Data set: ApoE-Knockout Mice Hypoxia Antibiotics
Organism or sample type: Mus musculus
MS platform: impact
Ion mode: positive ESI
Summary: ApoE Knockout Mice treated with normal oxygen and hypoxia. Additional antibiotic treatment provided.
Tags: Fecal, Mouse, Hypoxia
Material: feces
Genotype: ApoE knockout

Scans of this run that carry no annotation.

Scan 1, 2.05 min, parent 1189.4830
           mz    norm. int.
     335.2347            29
     337.2516           135
     460.2516           126
     461.2542            27
     462.2667          1000
     463.2698           260
     464.2673            67
     478.2620           353
     479.2640           107
     480.2761           667
     481.2791           162
     482.2744            62
     496.2712           137
     497.2747            38
     498.2870           631
     499.2905           172
     500.2893            44
     514.2820           189
     515.2854            61
     516.2964           131
     517.2983            42
     594.2385            31
     995.5676            26
    1011.5638            59
    1012.5635            27
    1013.5779           105
    1014.5757            60
    1029.5710            87
    1030.5751            46
    1031.5829           141
    1032.5911            69
    1093.5330            38
    1109.5264            49
    1110.5337            37
    1111.5397            88
    1112.5454            46

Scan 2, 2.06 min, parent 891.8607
           mz    norm. int.
     126.0212            34
     208.0632            36
     209.1329            19
     227.1407            18
     229.1571            13
     241.1949            15
     253.1607            12
     319.2396            48
     320.2422            22
     335.2361            22
     337.2510           187
     338.2545            47
     352.1565            21
     353.2440            11
     354.1715            15
     420.2196            16
     460.2490            46
     461.2542            16
     462.2670          1000
     463.2687           235
     464.2652            64
     478.2608           107
     479.2649            31
     480.1763            11
     480.2759           398
     481.2789           114
     482.2757            33
     496.2737            25
     497.2757            12
     498.2866           245
     499.2900            69
     500.2893            20
     514.2825            31
     515.2958            11
     516.2969            43
     517.2999            12

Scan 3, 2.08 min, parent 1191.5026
           mz    norm. int.
     126.0209            14
     319.2420            18
     320.2407            14
     337.2514           121
     338.2549            35
     462.2666          1000
     463.2695           303
     464.2670            89
     465.2675            18
     478.2579            14
     480.2768           706
     481.2801           188
     482.2777            59
     483.2827            13
     498.2872           644
     499.2902           180
     500.2881            51
     516.2974           138
     517.3006            53
     995.5649            34
     996.5683            19
    1013.5779           134
    1014.5809            82
    1015.5793            36
    1016.5823            14
    1031.5865           129
    1032.5907            77
    1033.5864            43
    1034.5878            13
    1093.5294            39
    1094.5353            21
    1095.5337            15
    1111.5448            89
    1112.5455            56
    1113.5452            34
    1191.4949            19

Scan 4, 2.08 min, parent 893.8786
           mz    norm. int.
     126.0217            35
     199.1477            16
     208.0624            37
     209.1330            13
     213.1640            11
     227.1427            25
     241.1599            13
     241.1949            11
     319.2416            39
     337.2513           195
     338.2556            71
     340.1599            11
     352.1553            15
     420.2209            16
     462.2665          1000
     463.2688           276
     464.2678            82
     465.2675            19
     478.2614            14
     480.2761           384
     481.2801           114
     482.2758            51
     498.2868           234
     499.2898            71
     500.2847            28
     516.2964            60
     517.3007            14

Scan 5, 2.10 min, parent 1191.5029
           mz    norm. int.
     126.0191            22
     227.1400            19
     319.2369            23
     320.1602            24
     337.2531           159
     338.2549            44
     339.2539            18
     462.2657          1000
     463.2696           327
     464.2689            86
     465.2654            20
     480.2764           863
     481.2800           242
     482.2762            68
     498.2868           675
     499.2908           205
     500.2866            53
     516.2959           144
     517.2995            52
     596.2623            22
     995.5670            35
     996.5717            29
    1013.5782           117
    1014.5854            73
    1015.5802            38
    1031.5881           153
    1032.5874            99
    1033.5956            37
    1034.5803            16
    1093.5371            40
    1094.5300            18
    1111.5444            94
    1112.5414            54
    1113.5444            19
    1114.5609            14
    1191.5071            15

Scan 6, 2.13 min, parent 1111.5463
           mz    norm. int.
     126.0206            29
     126.0522            26
     185.1646            24
     187.1078           149
     188.1094            27
     204.0840            46
     208.0645            22
     213.1612            29
     227.1427            22
     233.1273            25
     261.1239            26
     319.2410            31
     326.2415            40
     337.2522           131
     338.2560            47
     352.1596            22
     355.2639            22
     439.3279            33
     447.2215            59
     448.2245            36
     462.2662           843
     463.2678           217
     464.2642            87
     480.2768          1000
     481.2787           299
     482.2798            75
     498.2872           389
     499.2896           131
     500.2838            38
     516.2958            94
     517.3016            35
     552.4075            22
     667.4413            24
    1013.5797            29
    1031.5865            90
    1032.5916            31

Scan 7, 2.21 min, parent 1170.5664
           mz    norm. int.
     343.1655           121
     344.1694            51
     466.2341            19
     467.2426            28
     468.2431            27
     469.2532            22
     480.2722            10
     591.3168          1000
     592.3184           361
     593.3309           669
     594.3348           241
     595.3414            53
     596.3416            19

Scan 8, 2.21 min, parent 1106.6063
           mz    norm. int.
     126.0197            27
     215.1452            16
     234.0816            14
     303.1547            15
     331.1551            16
     343.1645           206
     344.1702           116
     345.1738            21
     387.2491            17
     412.2796            17
     462.2658            19
     464.2802            36
     465.2796            18
     466.2281            32
     467.2430            54
     468.2482            86
     469.2543            55
     470.2357            15
     470.2587            16
     471.2248            16
     472.2223            21
     480.2795            25
     505.2937            16
     512.2651            79
     513.2701            38
     514.2784            28
     529.2991            15
     574.2433            16
     591.3164          1000
     592.3181           458
     593.2201            34
     593.3298           927
     594.3348           277
     595.3409           120
     596.3465            43
     597.6485            16

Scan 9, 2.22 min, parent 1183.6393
           mz    norm. int.
     134.0815            43
     168.0668            52
     181.0433            42
     204.0885            56
     217.1139            49
     303.1663            68
     334.1750            54
     343.1281            49
     343.1661           202
     344.1631           115
     413.2772            43
     431.2970            49
     448.3195            47
     464.2813            70
     465.2864            57
     466.2426            70
     467.2353            59
     469.2531            47
     471.1740            42
     504.2595           103
     505.2859            53
     512.2657            58
     518.3042            48
     521.3178            70
     587.2852            59
     589.2969            72
     591.3160          1000
     591.3922            45
     592.3162           394
     593.3305           312
     594.3281            95
     595.3343            49
     605.2928            77
     607.3112            76
     656.3160            43
    1076.5975            46

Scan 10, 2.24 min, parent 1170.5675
           mz    norm. int.
     126.0221            89
     215.1389           116
     303.1671           162
     337.2501           101
     343.1663           167
     344.1646           104
     400.1612            88
     462.2033            98
     462.2649           189
     464.2303           104
     464.2751           241
     465.2794           111
     466.2384            81
     466.2761            81
     478.2969           109
     480.2755           241
     481.2777           109
     483.2780           116
     498.2858           116
     501.2441            79
     502.2912           120
     503.3130            88
     505.2809           111
     516.2902           103
     538.2668           126
     538.3253           115
     554.2187            84
     565.2237            89
     576.3020            81
     589.2979           133
     591.2028            84
     591.3121          1000
     592.3204           312
     593.3340           542
     594.3337           185
     659.3275            89

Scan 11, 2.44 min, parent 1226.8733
           mz    norm. int.
     159.1170            15
     313.2150            11
     337.2520            43
     338.2549            11
     343.2624            14
     355.2632           710
     356.2660           140
     357.2689            18
     373.2738          1000
     374.2766           222
     375.2790            31
     391.2834           149
     392.2867            39
     409.2936            31
     817.5795            46
     818.5838            29

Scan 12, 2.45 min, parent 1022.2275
           mz    norm. int.
     159.1169            26
     161.1311            14
     313.2161            17
     319.2417            18
     337.2520            77
     338.2549            16
     343.2629            20
     355.2629           809
     356.2661           187
     357.2682            27
     373.2731          1000
     374.2767           242
     375.2793            30
     391.2831           127
     392.2856            35
     409.2922            16
     817.5800            29
     818.5838            14

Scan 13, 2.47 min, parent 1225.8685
           mz    norm. int.
     159.1162            11
     337.2520            54
     338.2558            14
     355.2634           615
     356.2661           133
     357.2685            14
     373.2348            26
     373.2744          1000
     374.2766           261
     375.2788            26
     391.2835           159
     392.2869            39
     817.5802            40
     818.5842            19

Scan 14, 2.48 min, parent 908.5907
           mz    norm. int.
     126.0190            46
     208.0675            19
     250.1440            19
     274.1060            18
     301.1068            18
     321.2545            21
     328.1485            22
     335.2340            18
     339.2654            89
     340.2581            18
     353.2404            44
     354.1700            37
     355.2577            59
     356.2587            25
     371.2647            24
     373.2720            51
     382.2084            21
     398.2115            21
     451.3178            19
     464.0507            18
     464.2817          1000
     465.2845           436
     466.2816            94
     467.2788            21
     468.2816            20
     482.2938           257
     483.2987            62
     484.2929            24
     500.2274            28
     500.3017           199
     501.3044            53
     502.3038            44
     503.3327            19
     504.3096            23
     504.3378            26
     505.2434            22

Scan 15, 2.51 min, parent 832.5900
           mz    norm. int.
     159.1177            19
     245.1518            59
     259.1684            17
     271.1685            67
     317.2250            31
     325.2511            52
     335.2348           111
     336.2379            19
     337.2488            35
     343.2613            22
     353.2468           704
     354.2494           175
     355.2611           248
     356.2650            48
     369.2425            21
     371.2570           935
     372.2609           299
     373.2718           275
     374.2778            80
     389.2679          1000
     390.2702           289
     391.2807           146
     392.2840            28
     407.2780           919
     408.2804           240
     409.2846            56
     424.3034           116
     425.3078            47
     426.3183            62
     427.3224            17
     429.2606           309
     430.2632            32
     447.2691            18
     631.8987            18
     632.4073            44
     632.9144            18

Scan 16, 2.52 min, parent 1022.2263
           mz    norm. int.
     159.1162            28
     319.2410            11
     337.2517            65
     338.2550            19
     343.2626            17
     355.2630           625
     356.2658           141
     357.2689            20
     373.2736          1000
     374.2765           212
     375.2783            29
     391.2838           696
     392.2863           159
     393.2891            22
     817.5797            45
     818.5823            24

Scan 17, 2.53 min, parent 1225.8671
           mz    norm. int.
     159.1158            15
     337.2517            40
     338.2548            11
     343.2634            14
     355.2629           457
     356.2659            96
     357.2684            16
     371.2569            31
     373.2739          1000
     374.2765           202
     375.2786            28
     389.2682            21
     391.2841           876
     392.2869           165
     393.2904            31
     407.2783            33
     817.5806           112
     818.5841            56
     819.5888            17

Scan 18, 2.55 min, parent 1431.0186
           mz    norm. int.
     145.1024            13
     159.1163            40
     165.1268            12
     187.1494            11
     191.1783            12
     205.0808            12
     207.1308            11
     231.1762            17
     255.2141            12
     337.2498            53
     338.2528            11
     343.2672            23
     353.2433            12
     355.2615           481
     356.2658           110
     357.2713            32
     371.2586            12
     372.2575            11
     373.2728          1000
     374.2748           274
     375.2769            43
     376.2825            14
     389.2669            23
     390.2565            12
     391.2835           998
     392.2865           332
     393.2895            68
     407.2784            12
     410.2925            11
     413.2979            18
     431.2732            12
     782.5493            11
     799.5687            17
     817.5787           193
     818.5803            80
     819.5845            40

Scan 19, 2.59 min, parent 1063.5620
           mz    norm. int.
     144.0679            12
     204.0851            18
     303.1736            12
     333.2531            14
     383.3294            10
     395.2939            21
     397.3077            20
     398.3156            10
     413.3035            95
     414.3079            73
     415.3206            92
     416.3239            44
     417.3240            15
     431.3139            19
     432.3167            12
     453.2974            14
     462.2733            11
     466.3523            20
     537.2487            14
     654.1857            11
     654.9448            12
     655.2750          1000
     655.3778            13
     656.2781           388
     657.2797           127
     658.2836            32
     715.3049            10

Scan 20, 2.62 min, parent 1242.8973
           mz    norm. int.
     355.2634           136
     356.2658            31
     373.2748          1000
     374.2774           252
     375.2794            28
     391.2844            99
     392.2870            25
     409.2937            14
     426.3217           378
     427.3242            86
     428.3267            13
     431.2771            37
     799.5704            41
     800.5737            25
     817.5820           243
     818.5848           114
     819.5867            28
     834.6064            14
     839.5635            10

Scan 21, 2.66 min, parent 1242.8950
           mz    norm. int.
     355.2620           507
     356.2655           129
     371.2545            26
     373.2727          1000
     374.2754           298
     375.2789            50
     389.2678            71
     391.2823           119
     392.2885            46
     407.2767            26
     424.3033            34
     426.3206           697
     427.2442            29
     427.3235           229
     428.3309            38
     429.2572           135
     430.2632            45
     431.2762           378
     432.2775            95
     447.2680            21
     449.2834            54
     629.3848            20
     629.8984            23
     630.3936            30
     630.9018            23
     631.3992            44
     781.5632            22
     799.5704            61
     800.5752            35
     817.5793           275
     818.5838           182
     819.5840            70
     834.6076            34
     835.6123            27
     853.5133            21
     855.5364            27

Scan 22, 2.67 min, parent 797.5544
           mz    norm. int.
     107.0855            15
     121.1003            15
     131.0866            26
     135.1181            15
     145.1007            18
     147.1160            17
     157.0989            18
     159.1166            36
     161.1332            22
     195.1377            26
     207.1364            27
     213.1629            34
     227.1420            15
     227.1775            25
     241.1990            20
     245.1531            49
     247.1684            17
     259.1694            31
     261.1828            22
     319.2405            33
     335.2359            74
     336.2435            21
     337.2516            54
     343.2621            52
     353.2472           209
     354.2497            50
     355.2622          1000
     356.2653           240
     357.2707            53
     371.2575           162
     372.2607            47
     373.2729           388
     374.2768           115
     389.2680           213
     390.2706            57
     391.2751            26

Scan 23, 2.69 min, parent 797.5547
           mz    norm. int.
     145.1022           114
     152.0536            88
     159.1147           150
     161.1298           155
     166.0721           105
     175.1453           107
     177.1577            92
     180.1040           161
     199.1464            97
     210.9755            90
     211.1420           114
     213.1627           176
     221.1524           178
     243.1723            99
     263.1560            90
     275.2012            99
     290.1543           107
     307.2423           105
     313.1922            92
     337.2512           159
     353.2483           324
     355.1813            90
     355.2619          1000
     356.2658           109
     357.2757           382
     358.2822           172
     359.1831            92
     371.2568           320
     372.2580           112
     373.2747           461
     374.2702            94
     385.1916           105
     389.2675           442
     393.2908            97
     407.2739           129
     538.5151            99

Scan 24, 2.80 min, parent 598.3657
           mz    norm. int.
     124.0752            33
     125.0772            13
     126.0898            14
     138.0913            10
     166.0853            10
     180.1015          1000
     181.1047           276
     182.1063            36
     303.1689           124
     304.1728            82
     305.1780            34
     345.1784            25
     470.2617            27
     471.2609            15

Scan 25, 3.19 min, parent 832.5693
           mz    norm. int.
     142.0219            11
     155.0099            22
     173.0191            14
     198.0527            24
     216.0617            75
     217.0656            11
     268.2624            68
     269.2668            19
     299.2572          1000
     300.2607           242
     301.2596            24
     357.2785            41
     358.2811            14
     379.2234            69
     380.2234            26
     401.3385            34
     402.3439            13
     422.2651           244
     423.2668            40
     424.2722            16
     436.2545            11
     440.2763           680
     441.2791           157
     442.2808            30
     516.3073            13

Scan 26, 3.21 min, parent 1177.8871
           mz    norm. int.
     189.1637            11
     195.1375            20
     215.1791            15
     221.1528            10
     229.1944            10
     243.2108            17
     321.2572            15
     339.2686           122
     340.2718            29
     357.2800          1000
     357.9001            42
     358.2502            21
     358.2828           618
     359.2852            59
     375.2897           426
     376.2925            91
     377.2950            11
     393.2993            40
     767.5813            50
     768.5844            24
     785.5930           271
     786.5955           157
     787.5975            37

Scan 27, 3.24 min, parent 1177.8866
           mz    norm. int.
     339.2684            69
     340.2708            16
     357.2396            32
     357.2799          1000
     357.8995            11
     358.2826           330
     359.2846            29
     375.2893           193
     376.2923            44
     393.2990            21
     767.5805            20
     768.5836            11
     785.5920           136
     786.5951            63
     787.5974            17

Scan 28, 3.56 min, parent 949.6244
           mz    norm. int.
     104.1060           150
     105.1086            13
     184.0730           372
     185.0766            41
     258.1088            18
     459.2488            10
     478.3276            70
     479.3314            18
     496.3390          1000
     497.3413           280
     498.3431            57
     518.3190            29
     519.3259            11

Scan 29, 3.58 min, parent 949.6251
           mz    norm. int.
     104.1058           142
     105.1073            14
     184.0723           357
     185.0754            31
     258.1078            13
     313.2687            11
     459.2484            17
     462.2696            11
     478.3271           103
     479.3305            20
     496.3397          1000
     497.3433           368
     498.3440            71
     499.3474            11
     518.3224            36

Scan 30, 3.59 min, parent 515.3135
           mz    norm. int.
      86.0952            46
     104.1064           415
     105.1091            22
     146.9811           234
     164.9917            19
     176.9922            14
     180.9578            14
     184.0716            36
     212.0505            10
     216.9777            32
     228.9780            10
     239.2351            11
     240.1003            24
     313.2734           274
     314.2774            29
     334.9602            12
     415.2211            45
     416.2239            10
     419.1837            12
     419.2538            14
     437.1991            10
     449.1986            14
     459.2481          1000
     460.2513           138
     467.2083            16
     478.2657            12
     478.3289            54
     479.3326            24
     485.7730            17
     486.2801            12
     515.3164            29

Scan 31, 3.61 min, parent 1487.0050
           mz    norm. int.
     104.1064            74
     184.0734            99
     478.3292            31
     496.3407          1000
     497.3438           212
     498.3451            33
     510.3531            20
     599.4388            26
     600.4406            10
     991.6729           510
     992.6759           273
     993.6795            78
     994.6813            18
    1487.0081            14

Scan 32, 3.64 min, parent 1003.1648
           mz    norm. int.
      86.0952            20
     104.1063           437
     105.1099            41
     125.0014            11
     146.9833            17
     184.0732           362
     185.0767            23
     459.1713            20
     459.2463           281
     460.2495            77
     461.2527            20
     478.3255            62
     479.3288            26
     480.3333            11
     496.3384          1000
     497.3419           322
     497.4418            10
     498.3462            75
     499.3549            15
     508.3338            42
     509.3510            11
     510.3546            41
     511.3651            18
     518.3214           833
     519.1744            13
     519.3254           195
     520.3282            44
     599.4388            27
     600.4431            29
     991.6718           164
     992.6741            85
     993.6793            46
    1003.1523            11

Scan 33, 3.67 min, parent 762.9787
           mz    norm. int.
      98.9869            27
     104.1064           354
     118.1143            29
     124.9958            27
     146.9856            53
     184.0734          1000
     185.0764            90
     186.0780            37
     198.0873            30
     212.0529            26
     305.2888            22
     313.2692            66
     339.2892            21
     349.2355            23
     350.6697            21
     359.1782            28
     459.2510           232
     460.2527            26
     478.2699            24
     478.3252            45
     485.7805            31
     486.2884            21
     496.3248            27
     496.3373            28
     510.3557            26
     515.3089            63
     515.8145            27
     516.3107            43
     518.3206           124
     519.3219            39
     534.2772            28
     616.2714            22
     647.3478            25
     659.4012            27
     760.4555            27
     760.5778            41

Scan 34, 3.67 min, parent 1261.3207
           mz    norm. int.
     104.1062           502
     184.0707           425
     185.0786            61
     291.1355            63
     312.1887            63
     418.8583            61
     459.2500           171
     485.2175            69
     496.3359           406
     497.3504            85
     510.3482            61
     518.3240          1000
     519.3237            96
     520.3231            98
     522.1764            63
     522.3530           110
     540.3379            61
     544.2425            67
     544.3438           146
     605.3113            69
     635.1447            65
     761.5934            69
     763.4807           118
     765.5058            75
     784.5724            61
     807.3745            75
     808.2291            63
     991.6558           189
    1013.6467           169
    1014.6515           154
    1019.6060            65
    1033.6302            75
    1040.6626            63
    1075.6636            69
    1128.7611            67
    1256.9148            67

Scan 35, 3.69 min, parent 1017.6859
           mz    norm. int.
     104.1062           123
     105.1109            12
     124.9982            10
     146.9833            22
     184.0730          1000
     185.0762            44
     258.1125            11
     339.2843            11
     459.2481            43
     460.2503            15
     478.3304            36
     479.3172            14
     485.2664            22
     496.3384           507
     497.3430           112
     498.3471            24
     504.3427            14
     510.3520            13
     518.3157            85
     519.3264            65
     520.3320            17
     522.2707            17
     522.3550           322
     523.3588            89
     524.3619            21
     544.3333            57
     545.3403            11
    1013.6569            14
    1017.6917            91

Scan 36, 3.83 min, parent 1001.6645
           mz    norm. int.
      86.0946            39
     102.0777            44
     104.0813            34
     104.1044           282
     181.0246            42
     184.0730           300
     185.0779            38
     304.1904            35
     448.2649            37
     459.2531            81
     460.2380            44
     461.8453            35
     480.3422           413
     481.3477           114
     482.3545           203
     483.3672            44
     484.3670            36
     485.2614            72
     496.3431            38
     502.3207            36
     504.3427            58
     505.3436            47
     510.3509           136
     511.3480            39
     518.3220            81
     519.3198            45
     522.2690            60
     522.3557          1000
     523.3596           296
     524.3660            57
     532.3382            35
     533.3365            34
     544.2287            35
     544.3347            79
     545.3502           120
     794.5927            43

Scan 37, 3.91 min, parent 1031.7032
           mz    norm. int.
      86.0888            36
     104.1059           709
     120.0812            38
     127.1477            38
     128.1038            39
     181.0327            36
     184.0734           713
     185.0740            44
     215.1556            41
     250.1114            35
     258.1030            50
     350.3233            39
     459.2516            57
     473.2534            41
     482.3578            40
     485.2612           107
     504.3460            53
     505.3401            53
     510.3540           728
     511.3612           114
     512.3514            60
     519.2938            43
     519.3278            88
     522.3552          1000
     523.2822            57
     523.3558           260
     524.3496            57
     532.3364            66
     534.5016            41
     538.3914            46
     544.3420           173
     545.2770            36
     545.3440            59
     546.3469            38
     762.7156            39
    1031.7040           169

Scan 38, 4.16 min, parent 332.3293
           mz    norm. int.
      91.0526           707
      92.0581           106
     103.0417            74
     105.0341            50
     149.0564           205
     149.9712            77
     162.9993            68
     170.9083            74
     209.1716            68
     211.9978            68
     228.9445            68
     234.1186            83
     237.8752            79
     240.0552            63
     240.2686          1000
     241.2682           282
     242.2782            90
     245.9464            70
     272.1427            88
     272.9838            63
     282.3191            68
     283.3194            99
     285.9534            81
     309.0897            83
     312.3301            77
     332.3318           727

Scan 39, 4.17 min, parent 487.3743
           mz    norm. int.
      77.0859            59
      97.0116            74
     107.0150            57
     130.0491            61
     131.0287            78
     134.0885            57
     139.0123            57
     147.1243            59
     170.1957            67
     173.1299            72
     177.0544            74
     183.1151           103
     184.0683            63
     185.1417            57
     191.0503            42
     224.0612            59
     263.9822            70
     318.3218            65
     322.2785            48
     328.2300            57
     337.2712           110
     341.3041           116
     342.3089           143
     343.3093            95
     343.3562            67
     344.3054            42
     345.2865            53
     378.0174            63
     423.2762            53
     466.2580            59
     469.3588            72
     470.3851            42
     487.3743          1000

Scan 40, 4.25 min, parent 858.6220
           mz    norm. int.
      95.0854            14
     104.1037            19
     125.0012            20
     155.0139            16
     173.0195            22
     174.0362            14
     179.1807            14
     184.0745            26
     198.0522            42
     203.1198            19
     216.0635           105
     231.1166            22
     267.2671            26
     310.3096           124
     311.3121            27
     341.3041          1000
     342.3071           275
     343.2634            18
     343.3070            18
     344.3133            16
     421.2684            99
     422.2759            30
     423.2865            13
     464.2377            29
     464.3095           152
     465.3170            54
     466.3108            19
     482.3239           586
     483.3251           129
     484.3277            54
     487.2828            38
     504.3026            15
     514.3295            14
     517.3478            16
     546.3547            45
     547.3488            36
